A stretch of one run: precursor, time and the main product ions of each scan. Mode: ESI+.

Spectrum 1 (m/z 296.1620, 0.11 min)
84.0783 8;
87.0406 8;
88.0737 8;
88.1096 11;
100.1088 5;
102.1251 6;
149.0156 100;
166.0010 25;
184.0097 25;
195.1031 11;
205.0746 18;
209.1537 11;
212.0931 7;
212.1261 7;
213.1487 7;
240.0658 10;
251.1380 12;
251.1734 8;
254.1382 22;
254.1702 11;
279.1532 85;
279.2161 8

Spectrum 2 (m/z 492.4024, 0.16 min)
88.1089 4;
102.1238 25;
251.0365 21;
307.0961 28;
363.1562 82;
419.2146 53;
475.2767 100

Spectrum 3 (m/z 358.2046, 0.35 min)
88.1124 6;
104.9885 8;
186.9879 7;
194.1164 10;
210.1842 100;
218.0775 6;
227.2108 89;
229.0494 11;
246.1154 8;
254.0782 6;
256.9658 11;
270.2170 35;
270.2349 8;
276.1595 12;
298.1143 6;
298.2131 45;
298.2358 9;
317.1649 13;
317.1853 12;
323.1821 6;
341.0972 69;
341.2024 18

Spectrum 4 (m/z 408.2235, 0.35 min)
104.9902 3;
149.0239 11;
167.0310 2;
186.9951 3;
210.1099 5;
219.0938 3;
249.1948 15;
277.2242 2;
279.1687 3;
299.0045 3;
320.1952 12;
320.2314 6;
326.0327 4;
326.0632 4;
326.1486 3;
348.2002 5;
363.1808 2;
363.1978 3;
383.1015 2;
390.2377 5;
391.2987 4;
408.2268 100

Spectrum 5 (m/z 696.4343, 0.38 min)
133.0867 2;
135.0002 1;
159.0845 2;
177.1100 1;
186.9888 2;
210.1790 2;
262.9715 3;
268.9966 1;
269.0109 1;
288.1517 7;
424.1176 3;
435.3438 1;
465.2632 3;
614.2209 2;
614.3480 2;
643.3643 2;
679.3906 3;
679.4260 5;
679.4781 2;
679.5107 12;
696.4294 100

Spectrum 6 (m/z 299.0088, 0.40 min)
96.9506 5;
100.1147 8;
130.9392 16;
135.0025 100;
180.9779 6;
187.0000 29;
193.0933 5;
200.1467 14;
217.0044 14;
217.0425 4;
217.0823 54;
217.1148 4;
225.1112 9;
239.0887 8;
243.0677 14;
246.1367 4;
255.1292 8;
255.1503 5;
258.0773 4;
258.0906 11;
282.2120 4;
299.0064 69

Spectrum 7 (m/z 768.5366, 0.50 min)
302.1853 2;
375.0639 2;
376.2583 100;
393.2845 81;
751.5074 22;
768.5346 24

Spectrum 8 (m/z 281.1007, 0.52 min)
91.0542 23;
98.9770 12;
100.9765 23;
107.0878 12;
119.0523 40;
119.0841 10;
123.1129 13;
127.0341 22;
135.0768 38;
155.0976 21;
159.0356 27;
161.0009 12;
165.0971 12;
180.0859 10;
197.0968 24;
208.1357 28;
221.0670 25;
221.0867 21;
239.1525 28;
239.1699 15;
264.1336 16;
281.1002 100

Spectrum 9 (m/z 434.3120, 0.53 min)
59.0636 13;
105.0713 1;
106.0750 1;
107.0850 1;
108.0892 1;
119.0863 7;
120.0893 5;
121.0925 1;
129.0529 1;
135.0805 3;
136.0838 2;
137.0870 1;
282.1446 1;
283.1419 1;
376.2586 2;
388.1841 1;
389.1846 5;
399.2053 1;
417.2169 23;
434.3126 100

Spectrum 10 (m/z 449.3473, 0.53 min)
74.0987 12;
376.2593 11;
449.3486 100

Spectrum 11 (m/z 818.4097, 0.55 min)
119.0866 11;
135.0812 3;
267.1218 2;
281.1388 5;
387.1800 25;
404.2055 15;
415.2115 100;
432.2382 51;
818.4075 34

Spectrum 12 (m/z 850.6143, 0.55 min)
376.2584 13;
475.3649 100;
790.4597 3;
850.6149 12

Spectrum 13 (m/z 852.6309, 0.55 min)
102.1284 3;
437.1934 9;
438.1976 10;
476.3672 5;
477.3802 100;
852.6255 13

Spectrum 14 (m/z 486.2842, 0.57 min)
55.0582 1;
83.0879 3;
100.1138 30;
105.0715 2;
121.0655 1;
267.1212 1;
387.1799 10;
426.1320 1;
484.7434 1;
486.2851 100

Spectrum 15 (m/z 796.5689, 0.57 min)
376.2601 21;
409.1619 99;
410.1661 100;
421.3173 47;
796.5662 4

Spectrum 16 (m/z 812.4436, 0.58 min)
376.2588 3;
377.2592 2;
398.2418 100;
425.1347 39;
426.1401 36;
435.3210 4;
436.3301 5;
437.3305 4;
812.4414 23

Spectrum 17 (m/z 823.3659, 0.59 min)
409.1625 28;
437.1938 100;
823.3649 29

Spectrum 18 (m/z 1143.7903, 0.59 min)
376.2601 62;
393.2868 100;
751.5111 33;
768.5375 93;
1143.7886 29

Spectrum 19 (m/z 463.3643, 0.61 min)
88.1140 70;
376.2597 17;
463.3637 100

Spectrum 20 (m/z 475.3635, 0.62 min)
100.1131 8;
302.1879 3;
376.2596 88;
475.3638 100

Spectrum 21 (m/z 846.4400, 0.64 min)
119.0860 11;
135.0810 3;
281.1383 6;
415.2107 100;
432.2374 48;
846.4372 29

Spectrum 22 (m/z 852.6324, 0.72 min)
437.1932 100;
438.1964 95;
463.3643 6;
477.3794 66;
852.6359 12

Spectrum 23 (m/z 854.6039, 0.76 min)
88.1129 4;
463.3632 100;
479.3589 55;
854.6010 26

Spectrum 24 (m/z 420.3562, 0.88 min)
88.1121 21;
100.1140 1;
149.0208 2;
239.1342 1;
240.1396 3;
255.9696 2;
268.9865 1;
284.9670 2;
294.9975 2;
297.0167 2;
312.9935 4;
313.0126 4;
313.9326 2;
325.0433 13;
333.2079 2;
367.2977 1;
367.3243 1;
367.3388 5;
385.3494 6;
403.1434 2;
403.3052 5;
420.3567 100

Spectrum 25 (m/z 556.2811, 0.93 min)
89.0610 2;
119.0851 3;
133.0852 6;
161.1360 3;
177.1128 5;
215.0472 4;
230.2483 7;
257.1395 2;
265.1597 3;
293.0884 3;
315.0994 2;
333.1208 5;
371.2215 12;
371.2424 4;
393.1458 23;
433.1763 15;
433.2094 3;
511.2236 100;
539.4157 5;
556.2791 52

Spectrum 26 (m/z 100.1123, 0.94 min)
53.0427 4;
55.0573 100;
83.0875 67;
100.1140 78

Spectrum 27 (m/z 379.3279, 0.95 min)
84.0823 1;
100.1150 1;
123.1164 8;
172.9447 3;
208.1654 1;
214.9538 18;
236.1659 4;
240.1936 6;
256.9704 2;
258.9378 2;
258.9557 4;
258.9748 2;
275.0256 3;
280.1058 1;
296.9557 2;
304.0420 2;
306.2418 19;
319.0261 2;
321.0751 2;
337.2027 2;
362.3170 2;
379.3303 100

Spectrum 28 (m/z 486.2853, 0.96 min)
83.0903 3;
88.1137 9;
100.1107 18;
145.0755 2;
174.0735 3;
192.0973 1;
219.9491 1;
220.9435 2;
230.2433 3;
337.2117 2;
370.0507 6;
383.1150 2;
387.1879 5;
399.2500 2;
399.2746 1;
411.0397 8;
412.0428 36;
426.0458 3;
469.1690 5;
486.2874 100

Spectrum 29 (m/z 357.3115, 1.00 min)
59.0636 82;
88.1140 17;
89.1205 3;
100.1162 7;
102.0935 3;
102.1234 3;
102.1299 2;
112.9201 2;
176.9579 6;
214.9644 7;
215.1631 3;
228.1340 2;
237.0200 3;
258.2415 7;
296.9469 16;
296.9628 4;
315.1224 6;
315.1525 6;
316.1781 2;
339.2081 19;
339.2375 4;
357.3125 100

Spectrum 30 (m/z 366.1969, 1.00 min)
88.0758 4;
88.1132 100;
100.1120 3;
169.1237 2;
201.0425 3;
279.0936 33;
282.1818 4;
293.2263 4;
324.1857 3;
331.2656 3;
348.2878 9;
349.1948 3;
349.2727 5

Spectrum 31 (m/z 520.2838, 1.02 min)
88.1144 100;
102.1307 26;
337.9156 15;
423.3521 17;
503.2965 95

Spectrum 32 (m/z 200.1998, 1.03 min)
54.9870 4;
54.9942 3;
71.9538 3;
98.9762 100;
140.0032 22;
158.9980 7;
159.0326 13;
200.2020 21

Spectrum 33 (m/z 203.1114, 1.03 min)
82.9994 100;
84.9952 3;
95.0854 8;
101.0103 75;
101.9513 13;
101.9705 5;
102.0942 21;
102.1298 10;
133.1062 4;
142.9763 19;
143.0169 11;
143.0324 14;
143.0560 82;
151.0768 8;
161.0979 21;
168.1145 6;
185.1147 7;
186.1169 13;
203.1104 19

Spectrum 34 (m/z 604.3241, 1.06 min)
100.1129 7;
105.0737 2;
385.1585 2;
413.2892 2;
441.3114 6;
441.3335 3;
455.3366 2;
468.1340 2;
469.1181 9;
505.2158 11;
509.1432 4;
544.0972 5;
587.2064 70;
587.2608 2;
587.3845 5;
604.3294 100

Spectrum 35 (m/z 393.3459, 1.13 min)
292.2025 3;
293.1852 3;
302.1860 5;
320.2599 3;
376.2594 100;
393.3476 21

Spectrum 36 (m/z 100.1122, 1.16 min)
53.0425 5;
55.0575 100;
58.0690 2;
83.0872 76;
100.1142 82

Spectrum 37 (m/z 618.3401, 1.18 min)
100.1144 6;
119.0877 4;
274.2740 5;
377.0561 9;
483.1398 4;
495.1267 9;
495.1536 2;
519.1681 3;
523.1635 4;
557.9844 8;
573.1828 6;
583.3785 4;
601.1945 27;
601.2185 46;
616.4061 2;
618.3441 100

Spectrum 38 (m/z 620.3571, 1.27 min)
88.1132 14;
133.0877 2;
523.4078 2;
523.4194 2;
523.4566 5;
533.3670 1;
540.4507 15;
620.3528 100

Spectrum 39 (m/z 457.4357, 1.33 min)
59.0587 27;
86.0993 5;
88.1135 100;
88.1253 14;
102.1288 38;
337.2016 41;
341.1830 18;
397.2937 49;
423.2355 10;
440.2797 10

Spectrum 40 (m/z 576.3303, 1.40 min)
88.1132 33;
133.0846 1;
164.0081 1;
177.1124 1;
283.1723 1;
435.2444 2;
472.1175 1;
479.1594 1;
479.3944 10;
479.4594 1;
487.2282 1;
489.2316 1;
496.4197 17;
531.1752 1;
533.2160 2;
533.2365 1;
559.3804 4;
576.3313 100

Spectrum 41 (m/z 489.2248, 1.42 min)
100.1165 1;
105.0701 29;
119.0497 6;
133.0842 2;
181.0467 4;
211.0618 5;
271.0710 3;
277.2041 2;
293.1056 2;
309.2036 3;
325.0317 2;
341.1415 8;
360.2000 2;
369.1670 13;
369.1850 2;
383.1366 7;
384.9483 6;
391.3416 4;
392.3491 6;
472.3167 2;
472.3357 11;
489.2290 100

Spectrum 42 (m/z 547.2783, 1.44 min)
59.0631 13;
121.0656 3;
133.0860 8;
165.0935 5;
184.0742 10;
210.1279 4;
247.2076 5;
248.2067 4;
291.2323 4;
292.2230 4;
292.2378 6;
383.1449 21;
403.2254 5;
404.2245 7;
404.2389 8;
425.1557 5;
467.4128 4;
487.1802 3;
529.3801 7;
530.2484 5;
530.3746 93;
547.2773 100

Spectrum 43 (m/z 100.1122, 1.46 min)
53.0431 3;
55.0573 100;
83.0878 67;
100.1137 82

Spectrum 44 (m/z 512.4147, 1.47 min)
88.1143 1;
89.0594 5;
100.1132 1;
133.0833 6;
133.0929 1;
177.1082 3;
177.1159 3;
221.1356 2;
239.1455 1;
283.1829 4;
327.2034 40;
367.1870 1;
391.3402 1;
434.1407 1;
495.2256 3;
495.3959 9;
495.4295 1;
510.8565 1;
512.4153 100

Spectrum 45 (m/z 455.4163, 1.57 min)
59.0637 6;
88.1126 32;
102.1329 4;
293.1904 3;
313.2684 8;
314.2762 100;
340.2886 6;
367.1862 9;
367.2055 5;
373.2080 45;
382.1789 2;
395.2839 3;
411.1772 4;
414.2777 3;
419.2587 3;
437.2792 18;
438.3514 6;
455.4192 96

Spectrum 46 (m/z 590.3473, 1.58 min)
88.1133 24;
133.0851 1;
165.0959 1;
283.1756 1;
291.2253 1;
367.1872 3;
442.1717 2;
483.1783 1;
484.1841 1;
486.1512 12;
493.4092 5;
503.2491 2;
510.4364 11;
528.1807 1;
530.0799 1;
530.1353 3;
530.1777 2;
531.2341 1;
573.2062 1;
573.4020 5;
588.4584 1;
590.3452 100

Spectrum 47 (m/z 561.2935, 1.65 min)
59.0625 7;
133.0908 1;
306.2440 1;
403.2397 1;
440.9707 2;
459.1312 2;
460.1842 2;
499.1849 3;
499.2410 1;
500.1828 3;
501.1373 2;
501.1578 10;
501.1859 12;
544.3867 14;
561.2967 100

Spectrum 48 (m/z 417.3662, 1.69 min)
88.0764 5;
88.1132 100;
89.1158 11;
160.9729 3;
208.9565 3;
227.1373 3;
296.9379 5;
325.1799 3;
335.1105 3;
335.1262 4;
356.9560 4;
357.2280 8;
358.1697 4;
375.2008 4;
381.3148 5;
382.2621 3;
398.9589 3;
399.3326 4;
400.2578 19;
400.3187 3;
400.3526 14;
417.3665 81

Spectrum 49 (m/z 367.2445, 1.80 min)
84.0828 2;
88.1123 6;
89.1176 4;
157.0032 2;
183.0896 2;
197.1350 2;
201.1534 2;
202.0563 2;
262.9996 2;
266.1097 2;
266.1581 2;
279.1023 4;
280.0962 13;
280.1703 3;
280.1873 2;
284.1122 2;
307.1400 2;
307.1758 2;
307.2488 2;
325.1880 5;
350.2744 2;
367.2469 100

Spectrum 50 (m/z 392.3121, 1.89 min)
57.0753 1;
88.1131 4;
149.0229 40;
150.0261 23;
167.0341 4;
168.0379 3;
207.1606 1;
236.1702 1;
250.1756 3;
262.1745 11;
264.1933 2;
271.9391 13;
276.1911 11;
279.1603 1;
280.1566 2;
286.8887 1;
309.1551 2;
313.9536 2;
331.9915 2;
374.2879 3;
374.3063 5;
392.3109 100

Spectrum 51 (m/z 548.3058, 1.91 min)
104.1079 4;
162.9477 2;
184.0727 4;
184.0955 1;
273.1644 1;
309.2112 1;
407.3084 1;
425.9756 1;
461.2852 1;
489.2399 20;
492.2608 3;
492.2771 2;
513.3217 1;
530.3513 1;
531.2422 1;
531.2829 1;
531.3447 1;
548.3096 100

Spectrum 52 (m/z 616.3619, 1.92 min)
83.0870 1;
100.1127 5;
119.0493 1;
119.0871 4;
263.1277 2;
397.1602 1;
397.1951 1;
451.2132 2;
517.2544 12;
532.3383 1;
534.3361 3;
554.1633 2;
554.3054 1;
557.1797 1;
571.1922 2;
599.4502 1;
614.3890 1;
616.3629 100

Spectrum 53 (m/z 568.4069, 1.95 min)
104.1076 2;
184.0728 13;
492.3420 8;
510.3542 100;
568.4072 14

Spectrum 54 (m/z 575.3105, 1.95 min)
59.0633 8;
211.1008 1;
426.2657 1;
471.2114 1;
473.2597 3;
474.2659 5;
515.1624 1;
515.2568 1;
517.3594 1;
532.3234 2;
532.3453 6;
533.3409 10;
555.3304 1;
557.4711 1;
575.3110 100

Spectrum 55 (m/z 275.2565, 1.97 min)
56.9701 16;
59.0671 11;
88.1177 24;
89.0589 10;
98.9792 21;
112.9921 19;
113.9521 100;
131.9627 21;
135.1240 12;
154.9787 90;
155.0050 4;
174.0062 19;
184.0735 15;
188.0083 5;
196.9506 5;
215.0141 21;
215.0431 26;
256.9459 6;
256.9557 22;
256.9709 73;
257.2140 6

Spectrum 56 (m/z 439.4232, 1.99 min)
59.0631 4;
88.1136 53;
89.0586 3;
100.1173 5;
239.1576 3;
240.1532 12;
258.9679 5;
267.2881 56;
284.2966 8;
285.2910 19;
319.1984 5;
355.2260 4;
365.2809 10;
376.3220 4;
381.2402 6;
421.2409 3;
421.2684 9;
421.2963 9;
422.2583 6;
422.3554 15;
422.3732 6;
439.4232 100

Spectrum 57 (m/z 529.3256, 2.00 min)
104.1072 9;
162.9458 2;
184.0735 1;
192.9525 1;
240.1008 1;
260.9317 1;
309.2138 2;
316.9481 1;
327.2931 3;
433.1997 3;
433.2684 1;
445.2044 2;
470.2615 1;
489.2224 2;
490.7898 1;
492.2787 4;
492.3390 13;
499.7986 3;
499.8262 1;
512.3856 1;
527.6378 1;
529.3268 100

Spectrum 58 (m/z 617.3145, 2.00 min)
104.1067 2;
327.2816 3;
473.2636 40;
532.3344 100;
617.3137 70

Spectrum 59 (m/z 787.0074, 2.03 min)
104.1071 3;
473.2634 27;
532.3363 100;
787.0075 25

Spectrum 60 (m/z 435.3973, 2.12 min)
59.0629 1;
81.0725 1;
84.0815 1;
123.1157 4;
154.1199 1;
180.1011 4;
279.2138 1;
295.1977 2;
296.2379 1;
296.2620 1;
334.3181 1;
352.1982 6;
355.3484 1;
362.3036 14;
375.2012 2;
375.2358 1;
376.2583 1;
377.1947 12;
399.3218 5;
417.3285 1;
418.3377 1;
435.3949 100

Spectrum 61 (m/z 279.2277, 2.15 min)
54.9890 3;
98.9764 92;
121.0287 5;
149.0231 100;
158.9968 51;
159.0329 54;
171.0357 2;
173.0510 5;
177.0443 2;
201.0464 54;
205.0872 10;
219.0190 5;
219.0559 18;
219.0909 15

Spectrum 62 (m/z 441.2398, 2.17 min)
59.0642 2;
279.2148 5;
280.2185 17;
295.1978 3;
299.1866 5;
321.2072 5;
321.2431 2;
339.2471 1;
340.2373 3;
340.2784 3;
345.2084 2;
381.1911 11;
381.2596 7;
381.3056 5;
383.3082 2;
399.2114 2;
399.2793 1;
399.3156 1;
400.2956 2;
400.3329 3;
423.2429 1;
441.2414 100

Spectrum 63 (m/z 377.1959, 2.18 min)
123.1205 2;
256.9655 16;
274.9720 2;
295.1946 67;
313.2010 5;
317.1838 4;
336.2256 6;
377.1964 100

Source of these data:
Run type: pooled QC
Dataset: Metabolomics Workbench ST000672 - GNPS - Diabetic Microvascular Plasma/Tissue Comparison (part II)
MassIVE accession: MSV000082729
